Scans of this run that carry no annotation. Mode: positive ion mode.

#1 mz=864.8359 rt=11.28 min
563.5355 18
565.5529 57
577.5156 14
579.5317 5
591.5682 100
593.5792 7
605.5380 2
619.5955 3
806.5660 3
847.8054 13
864.8232 80

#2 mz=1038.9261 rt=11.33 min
122.0834 2
130.1201 2
148.1091 1
148.1353 2
383.9891 1
577.5073 4
599.4916 1
601.5252 2
603.5224 1
605.5247 2
605.5342 5
607.5563 1
633.5677 1
635.5751 7
635.6119 2
655.5377 1
661.5889 2
661.6073 5
663.6120 3
689.6225 1
691.6479 3
692.6650 1
715.6633 3
717.6512 4
719.6750 4
737.6049 1
739.6455 2
739.6628 1
741.6871 1
953.8573 1
985.7464 6
1021.8830 2
1021.9150 3
1035.5483 2
1035.5725 4
1038.9260 100

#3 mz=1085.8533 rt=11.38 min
116.9696 3
195.0356 72
786.7664 8
786.8167 2
915.8406 2
1069.0195 19
1085.8602 100

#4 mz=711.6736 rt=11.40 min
59.0628 39
195.0302 1
369.3525 5
370.3566 1
411.3964 2
573.4479 1
676.6334 2
693.6915 1
694.4109 2
694.6080 2
711.6725 100

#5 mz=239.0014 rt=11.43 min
57.0384 3
59.0546 10
59.0649 2
77.0427 6
80.9486 6
81.0414 2
81.0718 2
88.9408 4
97.0675 2
105.0351 34
112.9370 3
116.9681 80
117.9715 22
118.9731 9
119.0865 3
121.0968 5
134.9767 3
134.9898 3
135.9834 10
136.9801 3
151.1152 2
163.0765 72
165.0577 2
180.9695 2
180.9776 11
180.9958 12
195.0336 3
196.0397 26
196.9532 3
197.0403 77
221.1141 2
222.1500 2
222.1623 4
239.0020 100

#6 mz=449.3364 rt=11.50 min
59.0627 100
116.9674 4
195.0369 15
196.0426 3
197.0416 8
238.9960 3
253.0905 7
255.1026 2
345.0119 2
352.9398 2
388.9291 2
391.2148 3
449.3387 99

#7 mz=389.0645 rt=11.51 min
116.9683 29
134.9784 4
195.0360 100
371.0521 22
389.0632 8

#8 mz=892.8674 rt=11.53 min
59.0634 1
323.0968 2
369.3495 2
549.4906 2
563.5289 7
565.5702 1
575.3688 2
577.5164 11
591.5692 22
592.5397 2
593.3987 1
593.5837 67
605.5500 7
619.5994 67
621.6164 12
647.6052 3
647.6348 9
675.6615 2
827.6667 7
834.6016 4
845.6711 3
857.7006 5
857.7450 1
875.7064 2
875.8375 12
875.8826 2
892.8583 100

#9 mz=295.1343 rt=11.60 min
116.9685 54
134.9788 7
152.9890 2
195.0363 96
237.0839 100
295.1376 4

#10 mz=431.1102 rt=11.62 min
116.9681 15
134.9780 3
195.0354 68
237.0826 100
431.1097 10

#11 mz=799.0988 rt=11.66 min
217.0172 59
393.0369 3
411.0451 100
587.0632 3
605.0712 29
799.0980 18

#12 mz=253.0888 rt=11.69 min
59.0631 44
88.9378 2
114.9523 3
116.9683 68
134.9786 6
152.9884 2
195.0361 100
253.0882 12

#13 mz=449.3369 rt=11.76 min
59.0631 89
116.9677 3
195.0331 14
196.0427 3
197.0397 4
217.0217 3
232.9822 3
237.0812 2
238.9996 7
254.0959 3
254.9805 4
255.0960 3
255.1244 3
255.1582 2
320.9944 2
329.0345 2
368.3369 2
388.9858 3
389.0214 2
391.0831 3
449.3350 100

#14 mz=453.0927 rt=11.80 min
217.0179 31
259.0648 100
453.0923 31

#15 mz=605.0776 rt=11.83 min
217.0172 100
393.0310 2
411.0455 96
605.0770 13

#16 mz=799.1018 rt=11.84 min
217.0182 55
393.0367 3
411.0466 100
587.0620 4
605.0741 29
799.0976 17

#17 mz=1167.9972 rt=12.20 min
429.3713 100
430.3795 2
445.3664 32
503.4191 4
1167.9956 69

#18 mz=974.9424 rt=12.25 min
603.5300 12
673.6487 10
675.6610 100
677.6750 12
701.6763 5
703.6827 2
957.9128 8
974.9385 61

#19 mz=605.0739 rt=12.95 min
217.0176 100
411.0459 84
605.0769 11

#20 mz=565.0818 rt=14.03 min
116.9669 3
195.0352 25
268.9475 3
310.9960 4
329.0064 13
353.0446 2
371.0539 100
565.0817 11

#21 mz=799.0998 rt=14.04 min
217.0177 56
393.0344 3
411.0448 100
587.0522 5
605.0735 29
799.1029 19

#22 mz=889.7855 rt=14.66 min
59.0626 6
590.5190 2
621.4912 2
804.5473 10
807.5716 2
889.7908 100

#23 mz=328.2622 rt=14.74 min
59.0631 5
75.0278 23
116.9692 5
117.0735 14
133.9840 3
134.1138 4
152.0609 5
153.0657 6
154.0720 6
182.9658 5
184.9847 5
195.0360 31
215.0276 3
216.0301 12
223.0282 2
223.9456 3
228.0941 3
229.1031 5
232.9852 9
234.0358 4
242.2253 3
242.9397 3
243.0123 5
251.1382 3
252.0466 7
275.1954 3
283.1669 8
286.2175 28
292.0222 4
293.2101 14
293.2422 4
311.1786 6
311.2255 10
311.2566 3
311.2954 8
328.2670 100

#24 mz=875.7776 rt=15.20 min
59.0625 2
263.2397 1
575.5016 8
576.5044 16
577.5143 7
578.5226 15
601.5187 7
602.5229 15
603.5308 1
604.5360 2
858.7711 1
875.7838 100

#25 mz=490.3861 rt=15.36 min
59.0630 4
83.0874 2
100.1126 44
116.9666 7
195.0362 68
196.0391 33
237.0826 85
238.0858 100
295.1407 9
296.1383 25
342.0060 6
427.0033 5
432.1146 19
432.2609 4
455.3334 6
473.3551 3
490.3881 74

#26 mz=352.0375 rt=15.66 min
59.0630 3
146.8728 14
148.8883 26
195.0357 3
232.9829 100
237.0869 2
250.9932 23
292.0199 8
293.0030 69
310.0340 2
311.0155 13
335.2734 2
352.0423 14

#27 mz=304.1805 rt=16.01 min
69.0349 7
98.9760 2
111.1172 3
113.0599 100
183.9522 3
199.1717 3
262.9841 3
287.1503 15

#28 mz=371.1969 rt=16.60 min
59.0629 26
116.9680 46
118.9846 2
129.0549 3
134.9787 5
184.8552 4
195.0357 100
232.9824 8
267.0002 3
268.2625 6
268.9481 10
293.0031 6
310.9999 13
329.0065 25
353.0455 8
371.1974 11

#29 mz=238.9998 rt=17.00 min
59.0523 6
77.0403 6
80.9494 8
88.9382 5
89.0592 3
98.9764 4
101.9518 5
105.0351 31
114.9526 4
115.9569 4
116.9680 66
117.9708 24
118.9760 7
119.0928 2
123.0392 2
133.0877 4
134.9784 3
152.8927 3
160.0347 3
160.9877 9
161.9817 2
163.0757 42
163.0961 2
178.9880 5
179.0287 3
180.9779 17
193.1628 2
195.0355 3
196.0387 23
196.9286 4
197.0405 64
221.0283 3
221.0690 3
221.1162 4
221.1983 4
239.0001 100

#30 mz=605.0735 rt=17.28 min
217.0176 100
411.0461 82
587.0544 2
605.0709 11

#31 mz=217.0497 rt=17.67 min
54.9883 5
71.9541 3
97.9916 4
98.9759 100
130.9097 4
157.0234 6
158.0125 87
173.0811 3
176.0238 5

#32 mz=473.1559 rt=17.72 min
116.9684 16
134.9799 3
195.0361 87
214.9554 2
232.9808 3
237.0829 100
279.0928 14
308.9544 2
390.9727 19
412.8954 3
412.9684 9
413.0268 2
454.9028 2
473.1577 18

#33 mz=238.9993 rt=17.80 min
59.0524 2
62.9828 1
77.0409 2
80.9486 1
88.9370 2
98.9768 2
100.9738 2
105.0336 11
114.9535 1
116.9677 18
117.9713 6
118.9738 1
134.9796 2
136.9397 1
136.9817 1
152.8889 2
160.9760 1
160.9986 1
161.0383 1
163.0753 18
178.9879 1
180.9780 16
195.0383 1
196.0412 4
197.0409 13
198.9868 1
238.9997 100

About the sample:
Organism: Homo sapiens
Clinical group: bipolar disorder (type I)
Material: fasted plasma
Method: positive mode QTOF
Study: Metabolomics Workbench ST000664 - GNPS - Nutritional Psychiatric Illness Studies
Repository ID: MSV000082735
